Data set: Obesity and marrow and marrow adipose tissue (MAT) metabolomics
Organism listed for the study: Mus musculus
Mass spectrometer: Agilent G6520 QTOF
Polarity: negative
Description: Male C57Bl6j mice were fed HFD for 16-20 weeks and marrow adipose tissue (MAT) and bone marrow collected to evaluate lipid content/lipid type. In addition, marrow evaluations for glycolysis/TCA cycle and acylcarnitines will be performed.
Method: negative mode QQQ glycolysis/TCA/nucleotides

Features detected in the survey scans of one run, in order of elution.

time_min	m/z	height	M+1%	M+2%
13.47	380.979	1.1e3	-	-
13.51	128.035	1.0e3	-	-
13.52	472.257	1.3e3	-	-
13.52	407.282	1.1e3	-	-
13.52	285.104	8.0e2	-	-
13.54	317.100	8.0e2	-	-
13.56	212.932	1.5e3	-	-
13.56	419.214	8.3e2	-	-
13.57	270.948	9.5e2	-	-
13.57	346.095	8.5e2	-	-
13.59	212.006	9.4e2	-	-
13.59	195.039	9.2e2	-	-
13.59	446.244	8.6e2	-	-
13.59	474.248	8.3e2	-	-
13.59	475.297	7.9e2	-	-
13.61	447.273	1.0e3	-	-
13.62	192.992	1.4e3	-	-
13.62	138.982	8.8e2	-	-
13.64	248.046	1.8e3	-	-
13.64	449.293	8.9e2	-	-
13.64	516.280	8.0e2	-	-
13.66	268.960	1.6e3	-	-
13.66	531.299	9.4e2	-	-
13.66	490.282	9.2e2	-	-
13.66	348.881	8.9e2	-	-
13.67	390.129	9.7e2	-	-
13.69	331.103	1.4e3	-	-
13.69	304.067	1.4e3	-	-
13.69	458.227	9.3e2	-	-
13.69	729.364	8.8e2	-	-
13.69	661.379	8.6e2	-	-
13.71	330.979	1.1e3	-	-
13.71	416.275	8.4e2	-	-
13.72	263.056	8.7e2	-	-
13.72	623.323	8.7e2	-	-
13.72	586.345	8.2e2	-	-
13.74	488.282	2.0e3	-	-
13.74	416.269	8.2e2	-	-
13.76	530.311	1.2e3	-	-
13.77	180.992	8.7e2	-	-
13.79	270.901	1.4e3	-	-
13.79	473.268	1.1e3	-	-
13.79	663.345	1.0e3	-	-
13.79	348.875	9.2e2	-	-
13.79	293.894	8.4e2	-	-
13.81	284.271	1.5e3	-	-
13.81	195.036	1.2e3	-	-
13.82	419.218	9.2e2	-	-
13.86	488.282	1.9e3	-	-
13.86	331.108	1.3e3	-	-
13.86	346.878	1.2e3	-	-
13.86	285.099	9.3e2	-	-
13.86	431.182	8.1e2	-	-
13.87	317.095	1.2e3	-	-
13.87	311.172	9.3e2	-	-
13.87	447.271	9.2e2	-	-
13.87	446.237	9.0e2	-	-
13.91	212.931	2.1e3	-	-
13.91	727.368	9.1e2	-	-
13.91	460.236	8.6e2	-	-
13.92	341.035	1.4e3	-	-
13.92	335.905	1.0e3	-	-
13.92	328.961	7.9e2	-	-
13.94	270.907	1.7e3	-	-
13.94	236.923	9.6e2	-	-
13.96	388.135	1.8e3	-	-
13.96	332.916	9.6e2	-	-
13.96	545.290	8.2e2	-	-
13.99	663.353	1.1e3	-	-
14.01	390.134	9.2e2	-	-
14.01	201.802	8.2e2	-	-
14.02	698.082	1.5e3	26	49
14.02	255.823	1.4e3	-	-
14.02	445.238	8.9e2	-	-
14.02	491.274	8.6e2	-	-
14.06	684.089	9.7e2	-	-
14.06	490.278	8.7e2	-	-
14.07	727.360	9.8e2	-	-
14.09	446.244	8.5e2	-	-
14.10	513.301	1.5e3	-	-
14.10	294.891	9.2e2	-	-
14.12	248.044	1.7e3	-	-
14.12	341.036	1.4e3	-	-
14.12	235.924	1.4e3	-	-
14.14	272.891	8.3e2	-	-
14.15	531.296	1.2e3	51	-
14.15	195.035	1.1e3	-	-
14.15	446.238	1.0e3	-	-
14.17	513.297	1.6e3	-	-
14.17	317.096	1.2e3	-	-
14.19	531.302	1.1e3	56	45
14.19	275.109	8.5e2	-	-
14.20	177.041	1.1e3	-	-
14.20	293.895	9.6e2	-	-
14.20	543.290	8.5e2	-	-
14.22	260.921	8.3e2	-	-
14.24	250.983	1.9e3	-	-
14.24	527.282	1.0e3	-	-
14.24	209.066	9.6e2	-	-
14.24	516.286	9.4e2	-	-
14.24	360.141	8.4e2	-	-
14.25	270.904	1.6e3	-	-
14.25	316.069	1.2e3	-	-
14.25	335.906	1.0e3	-	-
14.25	272.887	9.9e2	-	-
14.25	419.214	9.5e2	-	-
14.27	699.353	8.6e2	-	-
14.29	259.922	1.0e3	-	-
14.29	294.894	9.9e2	-	-
14.30	326.024	1.7e3	-	-
14.32	621.325	1.7e3	-	-
14.32	297.030	9.7e2	-	-
14.32	474.245	9.2e2	-	-
14.34	474.253	1.0e3	-	-
14.35	288.070	1.3e3	-	-
14.35	490.285	1.1e3	-	-
14.35	332.921	9.4e2	-	-
14.35	130.995	8.4e2	-	-
14.37	331.106	1.8e3	-	-
14.37	446.246	1.0e3	-	-
14.39	502.264	1.5e3	-	-
14.40	463.272	2.2e3	-	-
14.40	253.011	1.2e3	-	-
14.40	447.273	9.7e2	-	-
14.40	272.887	9.5e2	-	-
14.40	475.287	8.6e2	-	-
14.42	472.251	1.7e3	-	-
14.42	233.061	1.1e3	-	-
14.42	372.138	8.9e2	-	-
14.42	367.069	8.8e2	-	-
14.44	136.888	1.1e3	-	-
14.44	275.102	8.5e2	-	-
14.45	119.019	1.6e3	-	-
14.47	545.297	9.2e2	-	-
14.50	348.877	1.2e3	-	-
14.50	325.182	8.4e2	-	-
14.52	673.351	1.0e3	-	-
14.52	605.340	8.0e2	-	-
14.54	330.923	1.8e3	-	-
14.54	337.903	1.3e3	-	-
14.54	473.269	1.1e3	-	-
14.54	214.917	8.2e2	-	-
14.54	259.820	8.0e2	-	-
14.55	346.096	1.0e3	-	-
14.55	514.299	8.7e2	-	-
14.57	289.099	1.0e3	-	-
14.57	637.346	9.2e2	-	-
14.59	275.055	8.0e2	-	-
14.60	313.909	1.2e3	-	-
14.62	623.327	1.1e3	-	-
14.62	421.225	1.0e3	-	-
14.62	156.946	9.6e2	-	-
14.62	332.923	9.3e2	-	-
14.62	311.170	8.8e2	-	-
14.62	586.344	8.6e2	-	-
14.65	663.349	1.0e3	-	-
14.65	285.048	8.1e2	-	-
14.69	270.907	1.4e3	-	-
14.69	502.260	1.3e3	-	-
14.69	328.022	9.0e2	-	-
14.70	471.261	1.1e3	-	-
14.70	174.840	9.1e2	-	-
14.72	531.289	1.1e3	-	-
14.72	485.267	8.6e2	-	-
14.73	530.308	1.3e3	-	-
14.73	136.887	1.1e3	-	-
14.73	313.911	9.8e2	-	-
14.73	729.362	9.4e2	-	-
14.73	209.063	8.9e2	-	-
14.75	499.279	9.8e2	-	-
14.77	192.070	8.2e2	-	-
14.78	473.262	1.1e3	-	-
14.78	460.238	1.0e3	-	-
14.78	699.351	9.5e2	-	-
14.80	491.276	1.1e3	-	-
14.80	367.069	8.9e2	-	-
14.80	276.934	8.5e2	-	-
14.82	446.240	1.1e3	-	-
14.82	442.871	8.2e2	-	-
14.83	530.317	1.6e3	-	-
14.83	531.293	1.4e3	-	-
14.83	727.364	1.3e3	-	-
14.83	458.223	8.8e2	-	-
14.83	617.348	8.1e2	-	-
14.85	637.352	8.9e2	-	-
14.85	209.067	8.9e2	-	-
14.87	543.289	9.7e2	-	-
14.87	418.232	9.6e2	-	-
14.88	519.277	8.9e2	-	-
14.92	367.888	7.9e2	-	-
14.93	490.283	1.3e3	-	-
14.95	329.096	1.4e3	-	-
14.95	288.069	1.4e3	-	-
14.95	335.907	1.2e3	-	-
14.97	348.879	1.1e3	-	-
14.97	416.268	9.9e2	-	-
14.98	331.104	1.7e3	-	-
14.98	530.310	1.3e3	-	-
14.98	136.890	1.1e3	-	-
14.98	431.179	8.4e2	-	-
14.98	545.298	8.2e2	-	-
15.00	699.355	9.4e2	-	-
15.00	464.277	8.5e2	-	-
15.02	248.046	1.7e3	-	-
15.02	419.216	1.1e3	-	-
15.02	380.908	8.9e2	-	-
15.02	272.890	8.8e2	-	-
15.02	360.142	8.2e2	-	-
15.03	421.223	9.7e2	-	-
15.03	471.254	9.3e2	-	-
15.05	256.239	1.6e3	-	-
15.05	341.035	1.6e3	-	-
15.05	390.130	1.2e3	-	-
15.05	208.071	9.9e2	-	-
15.05	579.329	8.5e2	-	-
15.07	164.838	1.9e3	-	-
15.07	474.253	1.1e3	-	-
15.07	270.940	9.6e2	-	-
15.07	209.066	9.5e2	-	-
15.07	475.294	9.0e2	-	-
15.07	514.291	8.4e2	-	-
15.08	132.870	1.7e3	-	-
15.08	293.893	1.3e3	-	-
15.08	477.263	8.8e2	-	-
15.08	435.288	8.5e2	-	-
15.10	527.280	1.2e3	-	-
15.10	663.344	1.0e3	-	-
15.10	180.991	9.1e2	-	-
15.10	519.277	8.6e2	-	-
15.10	432.268	8.1e2	-	-
15.12	270.900	1.5e3	-	-
15.13	281.251	1.0e3	-	-
15.13	440.875	8.5e2	-	-
15.13	201.804	8.2e2	-	-
15.17	637.340	1.1e3	-	-
15.18	253.019	1.4e3	-	-
15.18	177.041	1.1e3	-	-
15.18	516.282	1.0e3	-	-
15.18	532.306	9.3e2	-	-
15.20	543.292	1.0e3	-	-
15.22	491.270	1.1e3	-	-
15.22	532.317	9.1e2	-	-
15.22	330.088	8.7e2	-	-
15.23	153.870	1.0e3	-	-
15.25	458.222	8.0e2	-	-
15.27	673.353	1.2e3	54	-
15.27	346.096	1.1e3	-	-
15.27	367.066	8.9e2	-	-
15.27	380.978	8.8e2	-	-
15.27	432.259	8.2e2	-	-
15.27	128.036	8.0e2	-	-
15.28	329.095	1.7e3	-	-
15.28	335.907	1.6e3	-	-
15.28	316.062	1.5e3	-	-
15.28	460.238	1.1e3	-	-
15.28	500.266	8.3e2	-	-
15.30	490.279	1.3e3	-	-
15.30	514.296	9.0e2	-	-
15.32	444.243	1.8e3	-	-
15.32	288.071	1.3e3	-	-
15.32	528.292	7.9e2	-	-
15.33	304.065	1.4e3	-	-
15.33	473.274	1.3e3	-	-
15.33	221.844	1.2e3	-	-
15.35	180.992	7.9e2	-	-
15.36	516.285	1.0e3	-	-
15.38	531.299	1.4e3	-	-
15.38	446.241	1.1e3	-	-
15.38	415.182	9.3e2	-	-
15.38	491.277	8.9e2	-	-
15.38	514.286	8.1e2	-	-
15.38	435.286	8.0e2	-	-
15.38	297.033	8.0e2	-	-
15.43	250.986	1.7e3	-	-
15.43	338.902	1.0e3	-	-
15.43	418.234	1.0e3	-	-
15.45	661.375	1.0e3	-	-
15.45	499.281	1.0e3	-	-
15.45	390.129	1.0e3	-	-
15.45	432.267	8.4e2	-	-
15.46	136.889	1.2e3	-	-
15.46	543.295	9.2e2	-	-
15.46	475.276	9.0e2	-	-
15.48	253.017	1.5e3	-	-
15.48	275.106	9.6e2	-	-
15.50	341.036	1.4e3	-	-
15.50	485.271	9.8e2	-	-
15.50	404.995	9.1e2	-	-
15.50	263.060	8.3e2	-	-
15.51	367.066	9.8e2	-	-
15.51	169.835	9.5e2	-	-
15.51	581.356	9.0e2	38	-
15.55	347.090	2.1e3	26	-
15.55	471.262	1.1e3	-	-
15.55	297.029	9.8e2	-	-
15.55	432.260	8.6e2	-	-
15.55	591.329	8.3e2	-	-
15.56	252.979	1.2e3	-	-
15.56	475.288	9.7e2	-	-
15.56	519.274	8.9e2	-	-
15.56	310.106	8.6e2	-	-
15.56	338.969	7.9e2	-	-
15.58	289.099	9.3e2	-	-
15.58	435.279	8.0e2	-	-
15.60	194.909	1.9e3	-	-
15.60	119.016	1.4e3	-	-
15.60	531.297	1.4e3	-	-
15.60	514.291	1.1e3	-	-
15.60	360.143	9.0e2	-	-
15.61	250.982	1.8e3	-	-
15.61	331.104	1.5e3	-	-
15.61	473.268	1.4e3	-	-
15.61	431.188	1.2e3	-	-
15.61	208.072	1.0e3	-	-
15.63	325.171	1.2e3	-	-
15.63	458.229	9.8e2	-	-
15.63	417.191	8.9e2	-	-
15.63	260.922	8.3e2	-	-
15.65	119.019	1.4e3	-	-
15.66	195.036	1.2e3	-	-
15.66	328.961	9.5e2	-	-
15.68	348.879	1.3e3	-	-
15.68	380.976	9.4e2	-	-
15.68	511.280	8.9e2	-	-
15.68	681.360	8.6e2	-	-
15.68	528.292	8.1e2	-	-
15.70	502.264	1.6e3	-	-
15.70	697.354	1.2e3	-	-
15.70	417.200	9.6e2	-	-
15.70	477.268	8.7e2	-	-
15.70	397.867	8.0e2	-	-
15.71	330.977	1.1e3	-	-
15.73	194.910	1.7e3	-	-
15.73	136.937	1.2e3	-	-
15.73	500.260	9.3e2	-	-
15.76	317.096	1.3e3	-	-
15.76	442.870	1.1e3	-	-
15.76	415.188	8.9e2	-	-
15.76	403.199	8.1e2	-	-
15.78	401.202	1.1e3	-	-
15.78	699.362	9.8e2	-	-
15.78	546.313	8.9e2	-	-
15.80	214.916	9.1e2	-	-
15.80	360.149	8.6e2	-	-
15.80	440.879	8.4e2	-	-
15.81	445.240	1.4e3	-	-
15.81	250.045	9.6e2	-	-
15.83	194.908	1.5e3	-	-
15.83	259.924	1.4e3	-	-
15.83	419.215	1.4e3	-	-
15.83	460.236	1.3e3	-	-
15.83	288.072	9.9e2	-	-
15.83	514.297	8.9e2	-	-
15.83	543.294	8.3e2	-	-
15.83	275.108	8.1e2	-	-
15.85	331.108	1.7e3	-	-
15.86	253.017	1.6e3	-	-
15.86	340.037	9.0e2	-	-
15.88	211.933	1.8e3	-	-
15.88	337.902	1.7e3	-	-
15.88	504.296	1.5e3	-	-
15.88	527.281	1.1e3	-	-
15.90	447.271	1.5e3	45	-
15.90	637.347	1.1e3	-	-
15.90	346.098	1.1e3	-	-
15.91	270.900	1.5e3	-	-
15.91	471.260	1.2e3	-	-
15.91	310.107	1.2e3	-	-
15.91	532.313	1.1e3	-	-
15.91	289.093	9.7e2	-	-
15.91	763.344	8.2e2	-	-
15.93	330.928	2.2e3	-	-
15.93	346.879	1.9e3	-	-
15.93	177.041	9.9e2	-	-
15.93	544.302	8.7e2	-	-
15.93	285.098	8.6e2	-	-
15.95	250.983	2.0e3	-	-
15.95	280.098	1.3e3	-	-
15.95	415.183	1.1e3	-	-
15.95	391.134	8.8e2	-	-
15.95	579.332	8.3e2	-	-
15.95	328.964	8.2e2	-	-
15.96	297.825	2.1e3	-	-
15.96	435.284	8.4e2	-	-
15.96	519.282	8.4e2	-	-
15.99	375.179	1.1e3	-	-
15.99	333.110	8.7e2	-	-
16.01	530.320	1.5e3	-	-
16.01	136.891	1.4e3	-	-
16.03	335.908	1.4e3	-	-
16.03	637.341	1.1e3	-	-
16.03	403.197	9.0e2	-	-
16.03	519.273	8.2e2	-	-
16.04	462.271	2.0e3	-	-
16.04	663.349	1.2e3	-	-
16.04	432.268	9.2e2	-	-
16.06	529.294	2.1e3	-	-
16.06	330.923	1.9e3	-	-
16.08	462.276	1.5e3	-	-
16.08	545.294	1.0e3	-	-
